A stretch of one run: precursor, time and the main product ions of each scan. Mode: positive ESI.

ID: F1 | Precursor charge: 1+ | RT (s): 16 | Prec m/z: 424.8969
#m/z, Abund
55.0573, 2
90.9766, 100
215.7968, 3
220.9345, 68
288.9219, 36
327.2135, 3

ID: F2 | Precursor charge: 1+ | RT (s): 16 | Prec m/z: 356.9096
#m/z, Abund
51.0531, 5
78.0667, 6
90.9766, 100
214.1109, 6
220.9344, 65
287.2799, 7
288.9220, 23

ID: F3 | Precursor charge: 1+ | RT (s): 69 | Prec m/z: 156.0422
#m/z, Abund
72.9374, 7
74.0967, 17
90.9478, 3
113.9638, 9
114.9654, 7
115.9639, 3
130.0629, 13
131.9745, 3
132.9758, 4
156.0421, 100

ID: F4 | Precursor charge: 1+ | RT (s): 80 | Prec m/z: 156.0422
#m/z, Abund
72.9374, 9
74.0967, 15
90.9474, 3
113.9637, 8
114.9651, 8
130.0627, 14
131.9745, 4
132.9586, 2
132.9763, 4
156.0421, 100

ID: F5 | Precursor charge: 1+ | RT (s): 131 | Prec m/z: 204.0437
#m/z, Abund
60.0852, 5
122.0711, 15
139.9822, 14
204.0436, 100

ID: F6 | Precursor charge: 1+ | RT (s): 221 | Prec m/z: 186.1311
#m/z, Abund
61.0108, 26
74.0966, 13
75.0262, 15
79.0212, 49
84.9598, 22
93.0367, 48
95.0159, 24
107.0522, 10
145.1041, 20
163.1149, 100

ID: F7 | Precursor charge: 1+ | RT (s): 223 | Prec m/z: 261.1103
#m/z, Abund
84.9600, 6
200.0030, 6
201.2060, 7
224.8753, 6
237.9088, 11
261.1089, 100

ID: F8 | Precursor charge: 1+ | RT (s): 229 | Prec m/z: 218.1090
#m/z, Abund
61.8864, 4
65.0417, 4
176.9720, 4
203.0857, 17
218.1089, 100

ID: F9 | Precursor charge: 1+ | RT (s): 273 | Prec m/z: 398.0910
#m/z, Abund
276.0901, 6
298.0746, 12
316.0854, 69
328.0862, 8
334.0962, 21
346.0964, 5
360.0734, 6
370.0594, 12
388.0699, 4
398.0909, 100

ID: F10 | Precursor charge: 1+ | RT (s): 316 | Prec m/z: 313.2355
#m/z, Abund
58.9505, 6
84.9600, 16
174.9006, 10
192.9111, 16
220.9065, 11
230.8883, 11
238.9174, 9
248.9007, 35
266.9116, 27
313.2346, 100

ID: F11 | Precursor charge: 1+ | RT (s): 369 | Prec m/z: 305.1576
#m/z, Abund
68.0056, 5
305.1575, 100

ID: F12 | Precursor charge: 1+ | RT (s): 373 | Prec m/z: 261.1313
#m/z, Abund
54.2211, 4
55.2956, 5
67.7420, 5
72.4879, 6
79.4630, 6
79.5740, 5
85.3739, 5
115.4658, 5
219.1742, 18
261.1313, 100

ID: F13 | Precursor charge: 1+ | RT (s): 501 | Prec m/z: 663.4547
#m/z, Abund
57.0704, 27
147.1166, 3
251.0470, 3
327.0779, 29
383.1406, 51
439.2031, 65
495.2655, 100
551.3279, 43
607.3907, 20
663.4554, 3

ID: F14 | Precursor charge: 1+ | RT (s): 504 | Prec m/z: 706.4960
#m/z, Abund
57.0703, 18
119.8619, 7
216.9322, 7
300.9132, 9
327.0770, 8
383.1406, 30
439.2032, 55
495.2663, 100
551.3306, 48
607.3838, 31

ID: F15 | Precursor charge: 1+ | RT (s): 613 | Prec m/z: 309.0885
#m/z, Abund
121.9663, 4
186.9927, 3
204.0189, 3
210.0086, 3
227.0352, 12
228.0193, 10
229.0144, 10
251.0349, 3
268.0617, 100
309.0882, 10

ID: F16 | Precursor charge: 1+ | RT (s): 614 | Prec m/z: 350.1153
#m/z, Abund
90.9764, 2
227.0352, 6
228.0192, 3
229.0144, 6
268.0617, 100
309.0883, 40

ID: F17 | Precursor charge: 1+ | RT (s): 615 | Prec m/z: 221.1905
#m/z, Abund
84.9598, 43
90.9764, 13
102.9702, 11
113.9634, 8
139.9239, 20
153.9799, 9
155.9744, 9
156.9690, 24
157.9338, 18
221.1897, 100

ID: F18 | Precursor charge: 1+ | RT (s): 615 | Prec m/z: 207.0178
#m/z, Abund
115.9640, 100
116.9718, 5
133.9745, 34
156.9906, 5
165.9909, 9
184.0015, 14

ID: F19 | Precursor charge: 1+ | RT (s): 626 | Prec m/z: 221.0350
#m/z, Abund
84.9598, 8
90.9765, 5
154.0291, 12
156.9689, 3
174.9852, 3
198.0184, 100
221.0344, 11

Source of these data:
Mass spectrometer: Q Exactive
Method: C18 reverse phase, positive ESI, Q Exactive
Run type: pooled QC
Dataset: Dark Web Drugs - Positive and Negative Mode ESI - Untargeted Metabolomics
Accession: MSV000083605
